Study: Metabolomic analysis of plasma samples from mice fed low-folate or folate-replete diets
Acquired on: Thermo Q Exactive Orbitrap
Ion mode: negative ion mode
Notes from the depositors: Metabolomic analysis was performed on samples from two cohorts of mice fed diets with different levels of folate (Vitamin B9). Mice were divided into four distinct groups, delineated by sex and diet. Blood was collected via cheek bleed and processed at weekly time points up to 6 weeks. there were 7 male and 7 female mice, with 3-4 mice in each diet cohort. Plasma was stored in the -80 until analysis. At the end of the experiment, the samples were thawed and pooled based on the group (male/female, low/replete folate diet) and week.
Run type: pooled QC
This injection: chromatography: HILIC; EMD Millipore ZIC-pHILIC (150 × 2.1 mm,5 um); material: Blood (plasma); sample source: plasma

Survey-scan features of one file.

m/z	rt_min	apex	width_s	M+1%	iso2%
235.040	6.11	5.5e4	16	-	-
130.093	6.13	1.2e5	14	-	-
130.083	6.13	1.0e5	13	-	-
130.081	6.13	9.3e4	13	-	-
130.127	6.13	4.7e4	16	-	-
167.108	6.13	4.2e4	153	-	-
351.057	6.13	3.5e4	15	-	-
116.036	6.15	1.8e5	15	-	-
304.053	6.15	1.3e5	8	-	-
136.101	6.15	1.3e5	14	-	-
330.070	6.15	1.3e5	14	-	-
122.073	6.15	1.2e5	13	-	-
130.082	6.15	1.0e5	18	-	-
166.062	6.15	8.8e4	12	-	-
268.071	6.15	7.6e4	18	-	-
340.028	6.15	5.9e4	8	-	-
157.013	6.15	5.8e4	14	-	-
219.078	6.15	5.3e4	13	-	-
347.147	6.15	4.1e4	20	-	-
130.047	6.15	3.5e4	14	-	-
289.056	6.17	3.4e5	16	16	-
125.900	6.17	2.1e5	51	-	-
154.063	6.17	9.5e4	16	-	-
543.141	6.17	4.5e4	16	-	-
93.019	6.17	4.3e4	161	-	-
159.030	6.17	4.1e4	27	-	-
305.030	6.17	4.1e4	13	-	-
175.074	6.17	3.6e4	6	-	-
173.010	6.19	1.6e5	14	-	-
478.162	6.19	1.3e5	20	20	-
169.018	6.19	1.1e5	13	-	-
406.135	6.19	9.4e4	11	-	-
181.037	6.19	6.8e4	15	-	-
557.138	6.19	6.4e4	12	-	-
329.049	6.19	6.0e4	13	-	-
206.972	6.19	5.3e4	9	-	-
365.092	6.19	4.3e4	18	-	-
343.065	6.19	4.0e4	15	-	-
170.102	6.19	3.8e4	8	-	-
116.072	6.21	3.3e5	14	7	-
178.073	6.21	1.1e5	15	-	-
535.155	6.21	8.6e4	13	-	-
201.089	6.21	4.7e4	26	-	-
225.089	6.21	4.5e4	21	-	-
448.029	6.21	3.9e4	20	-	-
449.025	6.23	1.5e5	20	-	-
219.172	6.23	3.7e4	15	-	-
231.099	6.23	3.7e4	28	-	-
217.083	6.25	1.3e5	18	-	-
230.115	6.25	1.1e5	16	-	-
239.060	6.25	7.5e4	27	-	-
281.151	6.25	3.8e4	150	-	-
144.067	6.27	1.2e5	15	-	-
217.053	6.27	6.2e4	13	-	-
527.003	6.27	5.2e4	20	-	-
311.114	6.27	3.6e4	18	-	-
134.049	6.29	4.1e5	6	-	-
396.117	6.29	1.4e5	11	-	-
418.099	6.29	6.3e4	12	-	-
161.046	6.31	1.8e5	49	-	-
895.595	6.31	4.4e4	45	-	-
126.905	6.33	3.8e5	11	-	-
215.838	6.33	2.7e5	12	-	-
150.018	6.33	1.7e5	19	-	-
493.146	6.33	1.5e5	11	-	-
226.802	6.33	1.4e5	12	-	-
217.836	6.33	1.1e5	12	-	-
320.162	6.33	7.5e4	13	-	-
299.069	6.33	6.1e4	12	-	-
133.051	6.33	5.2e4	12	-	-
190.010	6.33	4.7e4	23	-	-
95.014	6.33	3.9e4	13	-	-
224.804	6.35	2.0e5	13	-	-
339.124	6.35	1.4e5	16	-	-
130.040	6.35	1.4e5	15	-	-
300.987	6.35	9.7e4	14	-	-
131.010	6.35	6.9e4	12	-	-
176.057	6.35	6.4e4	15	-	-
295.771	6.35	6.2e4	13	-	-
316.740	6.35	5.9e4	8	-	-
297.769	6.35	5.9e4	13	-	-
211.098	6.35	5.9e4	47	-	-
315.735	6.35	4.6e4	11	-	-
313.737	6.35	4.5e4	9	-	-
228.799	6.35	4.2e4	6	-	-
461.161	6.35	4.0e4	98	-	-
95.025	6.35	3.7e4	32	-	-
289.141	6.37	1.7e5	20	-	-
128.039	6.37	9.1e4	7	-	-
361.968	6.37	9.1e4	18	-	-
223.009	6.37	8.7e4	12	-	-
100.041	6.37	7.4e4	22	-	-
203.006	6.37	5.6e4	18	-	-
127.997	6.37	5.5e4	14	-	-
376.090	6.37	4.7e4	16	-	-
130.067	6.37	4.6e4	19	-	-
386.183	6.37	4.0e4	31	-	-
243.136	6.37	3.8e4	22	-	-
319.078	6.37	3.6e4	21	-	-
374.116	6.39	1.1e5	22	-	-
216.969	6.39	7.9e4	14	-	-
253.020	6.39	7.7e4	15	-	-
218.046	6.39	6.4e4	16	-	-
370.082	6.39	5.3e4	12	-	-
257.078	6.39	5.1e4	13	-	-
188.037	6.39	4.5e4	22	-	-
818.257	6.39	4.0e4	13	-	-
435.142	6.39	3.6e4	7	-	-
407.173	6.40	2.9e5	12	23	-
162.078	6.40	2.8e5	13	-	-
379.979	6.40	2.1e5	16	-	-
279.060	6.40	1.9e5	13	-	-
204.081	6.40	1.7e5	18	-	-
455.026	6.40	1.5e5	15	-	-
887.566	6.40	1.1e5	39	38	-
303.998	6.40	1.0e5	16	-	-
360.124	6.40	8.6e4	26	-	-
153.055	6.40	8.6e4	13	-	-
173.046	6.40	8.3e4	153	-	-
156.054	6.40	8.2e4	15	-	-
320.063	6.40	8.0e4	14	-	-
269.188	6.40	6.4e4	15	-	-
186.056	6.40	6.1e4	14	-	-
259.921	6.40	6.0e4	31	-	-
155.072	6.40	5.3e4	27	-	-
396.866	6.40	5.1e4	29	-	-
380.130	6.40	4.9e4	21	-	-
385.035	6.40	4.9e4	20	-	-
135.945	6.40	3.9e4	90	-	-
419.012	6.40	3.8e4	78	-	-
142.067	6.42	3.0e5	14	-	-
445.130	6.42	1.6e5	14	29	-
655.229	6.42	1.5e5	13	39	-
330.997	6.42	1.5e5	20	-	-
159.093	6.42	1.5e5	15	-	-
640.246	6.42	1.4e5	14	36	-
303.001	6.42	1.3e5	16	-	-
451.137	6.42	1.2e5	19	25	-
580.181	6.42	1.1e5	11	-	-
142.999	6.42	8.2e4	19	-	-
129.033	6.42	8.0e4	14	-	-
405.976	6.42	4.5e4	11	-	-
121.041	6.42	4.5e4	21	-	-
565.197	6.42	4.1e4	12	-	-
145.015	6.42	4.0e4	16	-	-
225.934	6.42	3.9e4	15	-	-
866.320	6.42	3.9e4	8	-	-
562.973	6.42	3.9e4	18	-	-
221.183	6.42	3.8e4	15	-	-
380.907	6.42	3.7e4	22	-	-
81.046	6.42	3.5e4	49	-	-
194.906	6.44	1.9e5	80	-	-
241.039	6.44	1.3e5	26	-	-
403.045	6.44	7.1e4	15	-	-
302.052	6.44	6.4e4	19	-	-
324.073	6.44	6.0e4	14	-	-
272.884	6.44	5.6e4	40	-	-
308.015	6.44	5.1e4	15	-	-
960.651	6.44	4.1e4	14	-	-
338.053	6.44	4.0e4	12	-	-
473.119	6.44	3.9e4	11	-	-
671.202	6.44	3.7e4	11	-	-
140.987	6.46	3.3e5	13	-	-
203.075	6.46	2.5e5	7	-	-
437.015	6.46	1.1e5	15	32	-
265.120	6.46	5.0e4	19	-	-
265.094	6.46	4.9e4	19	-	-
324.006	6.46	4.7e4	25	-	-
205.868	6.46	4.6e4	66	-	-
440.873	6.46	4.1e4	26	-	-
380.979	6.46	3.9e4	19	-	-
416.167	6.46	3.8e4	11	-	-
135.971	6.46	3.6e4	68	-	-
232.925	6.48	3.9e5	26	-	-
322.010	6.48	2.8e5	31	-	-
886.560	6.48	2.4e5	44	-	-
415.175	6.48	1.3e5	21	-	-
484.994	6.48	5.2e4	27	-	-
408.975	6.48	4.1e4	15	-	-
481.022	6.48	3.7e4	11	-	-
456.027	6.48	3.5e4	16	-	-
243.018	6.50	1.5e5	12	-	-
392.127	6.50	1.1e5	27	-	-
316.111	6.50	1.0e5	15	-	-
137.025	6.50	6.0e4	22	-	-
310.903	6.50	6.0e4	22	-	-
156.067	6.50	5.5e4	60	-	-
241.109	6.50	4.2e4	31	-	-
170.083	6.50	4.0e4	143	-	-
185.119	6.50	3.8e4	59	-	-
408.091	6.52	3.2e5	20	15	-
310.097	6.52	2.5e5	16	21	-
136.041	6.52	6.5e4	17	-	-
177.093	6.52	3.6e4	34	-	-
182.013	6.54	1.1e5	14	-	-
253.050	6.54	1.0e5	13	-	-
190.055	6.54	5.9e4	18	-	-
201.114	6.56	1.6e5	24	-	-
328.024	6.56	1.2e5	26	-	-
172.062	6.56	3.6e4	59	-	-
229.156	6.58	6.2e4	19	-	-
331.030	6.58	5.8e4	17	-	-
159.030	6.58	5.2e4	19	-	-
175.062	6.58	3.6e4	47	-	-
495.120	6.60	3.5e5	22	25	-
348.088	6.60	3.1e5	21	12	-
265.057	6.60	1.6e5	26	-	-
292.892	6.60	7.3e4	25	-	-
411.091	6.60	6.3e4	36	-	-
281.032	6.60	5.2e4	20	-	-
234.922	6.60	4.6e4	25	-	-
325.185	6.60	3.5e4	93	-	-
142.051	6.62	6.2e4	21	-	-
233.925	6.62	5.6e4	29	-	-
156.944	6.62	4.4e4	20	-	-
361.039	6.62	4.1e4	13	-	-
467.142	6.62	4.0e4	14	-	-
276.932	6.64	1.0e5	56	-	-
194.058	6.64	6.7e4	14	-	-
301.141	6.64	4.9e4	25	-	-
121.051	6.64	4.7e4	12	-	-
142.992	6.64	3.8e4	10	-	-
414.109	6.64	3.6e4	17	-	-
317.996	6.66	4.9e4	10	-	-
150.068	6.66	4.0e4	20	-	-
144.031	6.68	3.9e5	13	-	-
126.020	6.68	2.2e5	14	-	-
343.993	6.68	3.8e4	11	-	-
145.062	6.68	3.5e4	15	-	-
242.079	6.70	3.9e5	13	9	-
82.030	6.70	4.8e4	21	-	-
192.034	6.70	4.5e4	12	-	-
249.008	6.72	2.2e5	15	-	-
340.105	6.72	8.3e4	15	-	-
127.052	6.72	6.3e4	18	-	-
320.174	6.72	3.6e4	21	-	-
180.053	6.74	1.0e5	13	-	-
185.057	6.74	4.7e4	19	-	-
264.061	6.74	4.5e4	13	-	-
134.028	6.74	4.3e4	13	-	-
79.957	6.76	1.4e5	7	-	-
294.766	6.76	1.2e5	48	-	-
367.152	6.76	1.1e5	12	-	-
187.025	6.76	8.7e4	25	-	-
103.999	6.76	7.9e4	143	-	-
312.113	6.76	4.4e4	12	-	-
169.124	6.76	3.8e4	77	-	-
223.073	6.76	3.5e4	13	-	-
308.078	6.78	2.0e5	13	15	-
301.006	6.78	1.2e5	20	-	-
125.028	6.78	7.2e4	12	-	-
299.990	6.78	6.3e4	16	-	-
141.067	6.78	6.1e4	17	-	-
465.305	6.78	5.5e4	77	-	-
231.124	6.78	5.5e4	21	-	-
83.014	6.78	4.5e4	16	-	-
186.018	6.78	4.3e4	26	-	-
346.082	6.78	3.8e4	6	-	-
124.986	6.80	1.7e5	7	-	-
298.957	6.80	1.3e5	15	-	-
318.997	6.80	1.0e5	16	-	-
290.094	6.80	9.4e4	9	-	-
116.036	6.80	8.0e4	21	-	-
292.768	6.80	7.2e4	47	-	-
136.992	6.80	6.2e4	91	-	-
159.078	6.80	5.5e4	14	-	-
336.080	6.80	5.5e4	13	-	-
378.964	6.80	5.4e4	16	-	-
366.995	6.80	5.2e4	19	-	-
160.992	6.80	4.7e4	13	-	-
222.099	6.80	4.4e4	18	-	-
445.015	6.80	3.5e4	8	-	-
367.038	6.82	3.3e5	11	11	7
173.057	6.82	2.7e5	15	-	-
113.025	6.82	2.7e5	15	-	-
303.120	6.82	2.7e5	20	18	-
335.116	6.82	2.3e5	12	18	-
247.064	6.82	2.3e5	11	-	-
300.987	6.82	2.0e5	16	11	-
376.935	6.82	1.7e5	16	22	16
79.957	6.82	1.7e5	11	-	-
387.078	6.82	1.1e5	12	-	-
145.051	6.82	1.1e5	16	-	-
143.035	6.82	1.1e5	25	-	-
199.098	6.82	8.4e4	34	-	-
241.010	6.82	8.0e4	12	-	-
296.764	6.82	6.8e4	45	-	-
71.014	6.82	6.2e4	28	-	-
246.067	6.82	6.0e4	9	-	-
74.025	6.82	4.9e4	20	-	-
311.043	6.82	4.6e4	11	-	-
201.018	6.82	4.2e4	14	-	-
404.980	6.82	4.0e4	14	-	-
224.028	6.82	3.6e4	13	-	-
345.013	6.84	3.4e5	14	15	-
291.090	6.84	3.4e5	11	11	-
225.036	6.84	1.9e5	15	-	-
125.991	6.84	1.8e5	13	-	-
122.976	6.84	1.2e5	64	-	-
202.969	6.84	1.1e5	12	-	-
344.017	6.84	9.5e4	13	-	-
374.150	6.84	8.7e4	14	-	-
334.120	6.84	8.2e4	9	-	-
222.013	6.84	8.1e4	16	-	-
289.017	6.84	7.6e4	18	-	-
285.046	6.84	6.5e4	15	-	-
266.039	6.84	5.2e4	13	-	-
172.993	6.84	4.4e4	85	-	-
264.088	6.84	4.3e4	18	-	-
353.127	6.84	4.2e4	9	-	-
99.045	6.84	3.6e4	154	-	-
223.009	6.86	3.4e5	15	-	-
101.025	6.86	3.3e5	15	-	-
105.936	6.86	3.1e5	238	-	-
267.035	6.86	1.9e5	15	-	-
130.051	6.86	1.0e5	16	-	-
265.148	6.86	9.8e4	78	-	-
201.035	6.86	7.4e4	14	-	-
203.054	6.86	7.0e4	15	-	-
431.104	6.86	5.0e4	7	-	-
135.045	6.86	4.7e4	59	-	-
229.109	6.86	4.5e4	35	-	-
352.107	6.86	4.4e4	35	-	-
349.113	6.86	4.0e4	9	-	-
422.991	6.86	4.0e4	11	-	-
131.035	6.88	1.4e5	15	-	-
167.035	6.88	1.2e5	13	-	-
163.069	6.88	1.2e5	12	-	-
163.068	6.88	7.9e4	16	-	-
223.083	6.88	6.6e4	15	-	-
127.040	6.88	5.5e4	41	-	-
159.018	6.88	5.2e4	12	-	-
174.017	6.88	4.8e4	11	-	-
224.032	6.88	3.9e4	18	-	-
155.083	6.88	3.6e4	141	-	-
173.082	6.88	3.5e4	46	-	-
93.046	6.90	3.4e5	13	-	-
278.125	6.90	2.4e5	18	-	-
369.061	6.90	2.1e5	11	-	-
632.176	6.90	2.1e5	143	-	-
234.935	6.90	8.1e4	18	-	-
158.083	6.90	8.0e4	15	-	-
203.042	6.90	5.8e4	14	-	-
229.033	6.90	5.6e4	15	-	-
183.042	6.90	4.7e4	20	-	-
141.092	6.90	4.2e4	103	-	-
179.002	6.90	4.1e4	16	-	-
225.969	6.90	4.1e4	12	-	-
285.800	6.90	3.9e4	103	-	-
113.061	6.90	3.8e4	116	-	-
207.069	6.90	3.5e4	12	-	-
172.008	6.92	1.1e5	11	-	-
203.068	6.92	6.7e4	18	-	-
365.137	6.92	5.5e4	16	-	-
256.094	6.92	4.6e4	13	-	-
374.088	6.92	4.3e4	12	-	-
102.020	6.92	3.8e4	20	-	-
116.929	6.93	7.9e4	78	-	-
236.932	6.93	6.2e4	19	-	-
227.794	6.93	3.9e4	108	-	-
305.019	6.93	3.9e4	12	-	-
144.046	6.93	3.9e4	136	-	-
279.164	6.93	3.7e4	34	-	-
118.041	6.93	3.6e4	69	-	-
173.093	6.95	8.7e4	15	-	-
92.022	6.95	5.0e4	176	-	-
305.037	6.95	4.9e4	13	-	-
216.100	6.97	2.6e5	15	10	-
265.045	6.97	2.0e5	14	12	-
207.831	6.97	1.6e5	110	-	-
320.048	6.97	5.5e4	11	-	-
269.213	6.97	4.1e4	150	-	-
146.083	6.99	4.6e5	14	6	-
243.058	6.99	7.1e4	7	-	-
244.060	6.99	3.6e4	13	-	-
116.960	6.99	3.5e4	72	-	-
221.067	7.01	3.0e5	15	-	-
230.104	7.01	1.9e5	18	-	-
102.056	7.01	9.7e4	19	-	-
176.057	7.01	5.7e4	25	-	-
360.972	7.01	4.6e4	13	-	-
257.115	7.01	3.6e4	17	-	-
172.955	7.01	3.5e4	15	-	-
155.047	7.03	4.1e5	14	7	-
161.010	7.03	1.9e5	13	-	-
99.009	7.03	1.1e5	19	-	-
376.072	7.03	5.7e4	17	-	-
205.833	7.05	3.8e5	110	-	-
203.835	7.05	3.7e5	111	-	-
173.958	7.05	2.2e5	27	21	-
107.934	7.05	1.7e5	238	-	-
174.955	7.05	1.5e5	39	-	-
189.077	7.05	7.1e4	45	-	-
155.947	7.07	1.0e5	46	-	-
156.945	7.07	7.9e4	13	-	-
395.033	7.07	3.5e4	9	-	-
265.093	7.09	4.7e4	11	-	-
215.068	7.11	1.1e5	14	-	-
242.044	7.11	4.8e4	14	-	-
128.072	7.13	1.6e5	13	-	-
